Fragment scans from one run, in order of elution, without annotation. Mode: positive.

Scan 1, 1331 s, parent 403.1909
127.8879 (1), 129.0228 (1), 197.0930 (4), 245.0743 (5), 295.0917 (7), 313.0954 (7), 322.2624 (1), 339.2222 (5), 340.2639 (4), 385.0884 (5), 403.1956 (100)

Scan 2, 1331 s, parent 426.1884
138.9824 (16), 165.0353 (10), 197.0229 (13), 209.0228 (17), 225.0157 (32), 227.0351 (100), 228.0386 (37), 327.1705 (11), 333.1298 (11), 339.1962 (15), 345.1901 (34), 349.1370 (51), 367.1472 (58), 367.1645 (18)

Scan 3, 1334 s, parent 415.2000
137.0348 (4), 165.0551 (7), 167.0446 (5), 181.0533 (18), 197.0074 (7), 211.0651 (81), 239.0526 (9), 240.0622 (10), 315.1566 (5), 315.1809 (4), 333.1595 (12), 333.1782 (28), 351.1868 (32), 369.1925 (100)

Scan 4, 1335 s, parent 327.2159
77.0393 (7), 80.9760 (7), 91.0565 (17), 98.9855 (100), 151.0626 (3), 152.0639 (57), 153.0688 (14), 168.0615 (10), 174.9969 (13), 215.0255 (51), 233.0446 (8), 251.0472 (12)

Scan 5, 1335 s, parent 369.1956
119.0190 (6), 133.0282 (12), 149.0253 (23), 153.0246 (13), 165.0926 (10), 181.0518 (43), 197.0056 (39), 211.0671 (100), 239.0614 (16), 240.0694 (12), 266.1343 (26), 291.1586 (7), 333.1770 (53), 351.1891 (20)

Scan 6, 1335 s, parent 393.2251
150.0262 (10), 271.1758 (7), 333.2073 (4), 358.2326 (19), 375.1748 (4), 393.2285 (100)

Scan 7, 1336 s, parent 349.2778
57.0371 (7), 67.0556 (19), 68.0599 (10), 81.0724 (13), 91.0516 (17), 109.1041 (34), 110.1027 (27), 120.0859 (10), 155.1066 (100), 156.1082 (67), 174.1148 (16), 222.1570 (9), 247.1164 (19), 278.2213 (20)

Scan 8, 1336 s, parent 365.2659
121.0684 (3), 220.1360 (7), 365.2639 (100)

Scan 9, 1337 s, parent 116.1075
55.9356 (37), 57.0712 (8), 67.9328 (9), 68.0523 (9), 70.0670 (100), 70.9464 (3), 71.9314 (24), 74.9305 (12), 74.9369 (6)

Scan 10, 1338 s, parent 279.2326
65.0415 (3), 93.0337 (5), 121.0267 (10), 149.0230 (100), 201.0439 (16)

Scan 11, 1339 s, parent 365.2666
145.1010 (4), 156.1080 (2), 365.2637 (100)

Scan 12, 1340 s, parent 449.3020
67.0561 (2), 81.0687 (4), 117.0703 (5), 151.0731 (3), 309.1580 (17), 359.1365 (9), 449.3026 (100)

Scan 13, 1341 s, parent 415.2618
67.0543 (8), 155.0818 (9), 159.1468 (9), 181.0486 (23), 211.0573 (43), 211.0744 (12), 215.1228 (14), 237.0754 (7), 333.1670 (46), 351.1838 (9), 369.1674 (23), 369.1839 (38), 369.1981 (100), 415.2560 (28)

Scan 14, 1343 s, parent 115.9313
55.0562 (8), 55.9384 (48), 56.9690 (21), 57.0569 (3), 57.0718 (8), 57.9375 (21), 59.0517 (25), 70.0674 (100), 71.9347 (4), 72.9340 (8), 74.9327 (51)

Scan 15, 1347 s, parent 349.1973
55.0562 (7), 84.9580 (36), 91.0532 (37), 162.1051 (12), 195.1218 (41), 195.1301 (14), 196.1334 (68), 196.1522 (41), 296.2247 (100), 303.1990 (34)

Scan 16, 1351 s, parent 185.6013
56.9686 (98), 57.9375 (95), 70.0702 (68), 77.0406 (25), 79.0562 (68), 81.0681 (69), 84.9611 (62), 85.9502 (27), 97.9708 (100), 98.9585 (43), 99.9681 (38), 100.9342 (39), 110.9746 (41), 126.9602 (33)

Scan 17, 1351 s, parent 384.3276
70.0708 (35), 72.0845 (18), 72.9371 (13), 95.0843 (15), 184.0150 (74), 186.0163 (29), 227.0387 (47), 228.0308 (32), 231.2118 (24), 284.0635 (66), 349.2890 (73), 349.3138 (20), 366.3094 (100), 366.3358 (30)

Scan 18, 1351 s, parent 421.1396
67.0581 (12), 161.1275 (14), 209.0259 (52), 217.0792 (32), 227.0366 (100), 241.0505 (33), 263.0081 (17), 278.2094 (12), 349.1530 (91), 367.1606 (48), 367.1804 (14), 375.2122 (52), 385.1526 (21), 385.1712 (46)

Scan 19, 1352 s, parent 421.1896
109.0966 (4), 196.1444 (9), 209.0235 (6), 217.0732 (6), 217.0847 (17), 227.0371 (100), 239.0354 (13), 241.0535 (6), 255.0371 (7), 349.1342 (8), 349.1486 (58), 367.1572 (28), 375.2071 (52), 385.1627 (12)

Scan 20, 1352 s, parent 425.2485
156.9868 (5), 179.0140 (8), 195.0975 (21), 211.0626 (14), 225.0248 (40), 227.0352 (100), 228.0450 (34), 235.1284 (12), 241.0163 (6), 244.0360 (6), 309.0781 (27), 335.2223 (45), 366.1473 (11), 425.2447 (60)

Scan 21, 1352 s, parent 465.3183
217.0846 (13), 369.1800 (100)

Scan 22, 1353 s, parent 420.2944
55.0600 (13), 71.0899 (19), 79.0554 (12), 81.0764 (16), 90.0574 (38), 91.0586 (45), 109.1061 (28), 149.0300 (25), 155.1043 (100), 195.1385 (78), 227.0413 (20), 257.0470 (29), 262.0107 (11), 277.2145 (30)

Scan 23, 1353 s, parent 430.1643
111.0450 (12), 209.0229 (16), 225.0172 (19), 227.0340 (100), 240.0544 (4), 270.0536 (5), 370.1917 (24)

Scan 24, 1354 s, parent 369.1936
110.9758 (10), 165.0592 (8), 179.0416 (5), 181.0551 (19), 195.0738 (5), 197.0102 (10), 211.0635 (69), 239.0574 (6), 240.0687 (11), 315.1697 (7), 333.1693 (30), 351.1762 (15), 351.1969 (7), 369.1966 (100)

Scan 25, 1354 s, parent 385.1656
116.9284 (3), 146.9909 (4), 165.0429 (8), 225.0179 (7), 227.0401 (100), 228.0351 (5), 239.0301 (7), 255.0384 (7), 349.1404 (11), 367.1521 (23)

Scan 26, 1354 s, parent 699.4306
181.0488 (3), 211.0701 (16), 333.1734 (12), 351.1895 (19), 369.1553 (4), 369.1973 (79), 699.4329 (100)

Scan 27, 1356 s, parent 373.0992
73.0463 (23), 208.9947 (20), 250.9681 (22), 250.9896 (13), 251.9687 (10), 252.9643 (14), 266.9990 (44), 267.0284 (10), 268.0065 (39), 268.9957 (100), 283.0544 (20), 355.1914 (15), 357.0604 (39), 357.0738 (47)

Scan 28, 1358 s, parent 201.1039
55.9404 (72), 56.9456 (78), 65.0398 (13), 71.9347 (9), 72.9346 (5), 96.9399 (16), 97.9700 (100), 141.9569 (73), 144.9616 (45), 185.0696 (29)

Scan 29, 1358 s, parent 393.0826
149.0221 (61), 150.0313 (61), 151.0274 (100)

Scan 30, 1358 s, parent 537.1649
147.0779 (8), 207.0303 (29), 248.9811 (21), 265.0232 (6), 266.0204 (100), 281.0456 (91), 282.0503 (100), 327.9847 (9), 416.0277 (42), 416.0442 (21), 504.1208 (84)

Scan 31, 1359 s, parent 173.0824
55.9374 (13), 62.9849 (9), 71.0614 (16), 72.9375 (7), 76.0196 (9), 88.0106 (13), 90.9044 (100), 90.9788 (10), 103.0325 (11), 131.9270 (12), 131.9350 (8), 132.0027 (11), 173.0860 (55)

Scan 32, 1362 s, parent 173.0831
51.9453 (6), 55.9370 (22), 62.9839 (17), 67.0568 (7), 76.0251 (28), 88.0138 (14), 90.9022 (100), 103.0372 (50), 129.0693 (10), 131.9319 (35), 132.0038 (17), 173.0867 (23)

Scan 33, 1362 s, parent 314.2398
67.0583 (53), 77.0410 (23), 84.9644 (24), 99.0834 (19), 100.0858 (19), 109.0934 (27), 141.1218 (31), 142.1312 (31), 146.0997 (23), 156.1081 (24), 164.1164 (37), 170.1256 (46), 278.2326 (22), 296.2245 (100)

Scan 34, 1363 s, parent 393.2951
91.0544 (2), 149.0295 (14), 151.0327 (13), 211.0573 (10), 393.2965 (100)

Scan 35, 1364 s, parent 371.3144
73.0490 (35), 129.0548 (6), 133.0143 (9), 178.9654 (6), 222.9366 (15), 248.9852 (16), 250.9641 (52), 265.0139 (9), 265.0277 (12), 266.9987 (100), 281.0489 (19), 285.0070 (9), 339.0369 (6), 355.0679 (40)

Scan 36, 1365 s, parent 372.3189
73.0494 (22), 150.0434 (9), 205.0161 (9), 249.9849 (25), 250.9664 (22), 251.9700 (38), 266.0156 (11), 266.9944 (39), 268.0013 (100), 282.0558 (34), 327.0698 (14), 355.1084 (15), 356.0606 (21), 356.0769 (29)

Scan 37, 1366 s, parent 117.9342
55.0561 (100), 55.9343 (22), 56.0509 (22), 57.0566 (40), 57.0624 (15), 59.9347 (4), 71.9275 (8), 72.0851 (45), 72.9358 (33), 76.9298 (25)

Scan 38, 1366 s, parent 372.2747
73.0474 (29), 74.0447 (7), 129.0521 (8), 208.0306 (25), 249.9901 (19), 250.9707 (15), 251.9652 (28), 266.9954 (78), 267.9973 (100), 268.9781 (15), 282.0537 (23), 355.1092 (14), 356.0510 (11), 356.0698 (52)

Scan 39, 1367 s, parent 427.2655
234.1469 (22), 317.1903 (4), 337.2300 (26), 351.1791 (7), 351.1995 (9), 427.2685 (100)

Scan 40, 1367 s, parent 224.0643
76.0280 (4), 84.9612 (4), 96.9398 (9), 97.9680 (4), 133.0110 (5), 134.0130 (10), 141.9354 (10), 165.9879 (10), 190.9970 (8), 192.0035 (100), 194.9532 (4), 207.0371 (12), 208.0307 (90), 210.0092 (14)

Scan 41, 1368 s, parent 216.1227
70.0612 (4), 71.0480 (39), 84.0835 (8), 126.0871 (35), 145.0729 (5), 156.8911 (11), 198.1080 (100), 216.1201 (88)

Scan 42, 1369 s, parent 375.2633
73.0455 (38), 81.0673 (36), 91.0551 (31), 147.0810 (69), 201.0825 (34), 231.0924 (49), 234.1035 (50), 243.0909 (95), 270.9782 (100), 271.1664 (67), 328.2363 (88), 357.2290 (31), 357.2524 (61), 375.2668 (55)

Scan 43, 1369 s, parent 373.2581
73.0478 (38), 207.0164 (26), 250.9661 (12), 250.9907 (12), 251.9732 (12), 252.9666 (71), 252.9845 (12), 266.9863 (25), 267.9955 (44), 268.9951 (100), 270.9771 (13), 283.0460 (34), 357.0717 (36), 357.0890 (14)

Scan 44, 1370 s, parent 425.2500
113.9759 (21), 150.0340 (18), 253.0546 (58), 266.0518 (83), 266.0618 (40), 335.2089 (89), 353.1981 (27), 353.2153 (37), 353.2369 (100)

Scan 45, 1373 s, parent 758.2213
147.0649 (4), 221.0868 (22), 281.0435 (41), 281.0614 (11), 341.0117 (18), 355.0722 (61), 429.0977 (55), 503.0993 (59), 503.1145 (14), 758.2238 (100)

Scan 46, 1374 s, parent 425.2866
147.9540 (21), 225.0114 (7), 235.1186 (7), 254.0544 (22), 266.0540 (100), 335.2226 (24), 348.1389 (16), 353.2333 (87)

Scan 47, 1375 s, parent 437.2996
129.0727 (16), 143.0839 (10), 149.0218 (15), 150.0298 (20), 199.1104 (8), 235.1359 (8), 247.0602 (9), 247.2143 (6), 373.1618 (17), 377.2349 (14), 391.1817 (38), 419.2574 (11), 419.2972 (100), 437.2974 (15)

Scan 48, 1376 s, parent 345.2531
84.9593 (4), 159.0845 (8), 159.0960 (16), 288.1717 (26), 292.2174 (7), 327.2447 (12), 345.2498 (100)

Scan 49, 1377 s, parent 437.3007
139.0898 (4), 143.0894 (13), 149.0262 (57), 157.1078 (14), 185.0890 (10), 391.1550 (21), 391.1745 (7), 419.2551 (7), 419.2822 (100)

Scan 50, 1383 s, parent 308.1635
77.0422 (13), 93.0666 (3), 103.0549 (17), 121.0693 (29), 188.0999 (14), 188.1099 (9), 308.1596 (100)

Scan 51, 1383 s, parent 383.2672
67.0578 (4), 72.0826 (15), 95.0849 (5), 255.1159 (9), 320.3011 (10), 337.1981 (5), 347.1913 (10), 348.2895 (87), 365.3211 (100)

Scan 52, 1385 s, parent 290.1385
56.9663 (15), 103.0569 (72), 115.0595 (5), 128.0621 (11), 130.0702 (6), 131.0509 (79), 170.8696 (13), 188.0651 (41), 188.0750 (84), 202.0766 (21), 202.0916 (28), 244.1272 (100), 244.1418 (23)

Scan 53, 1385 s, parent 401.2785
105.0704 (4), 139.1148 (3), 169.1198 (3), 201.1388 (1), 243.0669 (3), 257.2031 (12), 277.2226 (2), 295.1744 (10), 337.2022 (5), 401.2747 (100)

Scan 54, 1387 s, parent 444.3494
130.0453 (3), 131.0918 (11), 214.1533 (4), 227.0396 (6), 242.1393 (8), 242.1606 (3), 266.0649 (3), 279.2304 (34), 365.2977 (10), 403.0996 (11), 444.3519 (100)

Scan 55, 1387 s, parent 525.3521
131.0805 (3), 135.0830 (5), 150.0902 (3), 275.1973 (9), 344.2644 (56), 346.2861 (16), 441.3117 (100), 453.3026 (6), 471.3301 (6), 471.3477 (6), 489.3297 (15), 507.3193 (9), 507.3454 (16), 525.3532 (3)

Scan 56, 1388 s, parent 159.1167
55.9361 (50), 56.9430 (10), 57.9367 (5), 71.9307 (21), 72.0430 (6), 72.9386 (100), 76.9269 (3), 89.9398 (7), 99.0853 (3), 113.9619 (4), 117.9366 (6), 128.9514 (5)

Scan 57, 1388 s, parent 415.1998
181.0500 (3), 211.0662 (20), 223.0953 (6), 240.0787 (4), 251.0936 (6), 272.0609 (3), 333.1758 (5), 351.1800 (15), 351.2029 (5), 369.1918 (100)

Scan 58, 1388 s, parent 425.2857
113.9729 (3), 122.9571 (3), 225.0134 (5), 227.0322 (14), 266.0447 (2), 353.2288 (9), 425.2871 (100)

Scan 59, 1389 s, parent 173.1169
55.9378 (14), 62.9826 (9), 69.0474 (4), 70.0542 (12), 71.9294 (16), 72.9409 (9), 76.0269 (12), 79.0553 (6), 90.9032 (100), 90.9798 (4), 132.0064 (16), 158.0636 (12)

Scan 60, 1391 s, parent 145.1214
53.0420 (4), 55.0201 (4), 55.9600 (4), 60.9872 (10), 60.9944 (5), 62.9293 (22), 62.9835 (100), 84.9604 (8)

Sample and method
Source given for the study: vinegar
MS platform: Agilent 5977B,  TripleTOF5600
Sample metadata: material: commercial vinegar
Dataset: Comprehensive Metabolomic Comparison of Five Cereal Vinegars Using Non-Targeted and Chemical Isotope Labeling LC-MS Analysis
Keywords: GC-MS, LC-MS
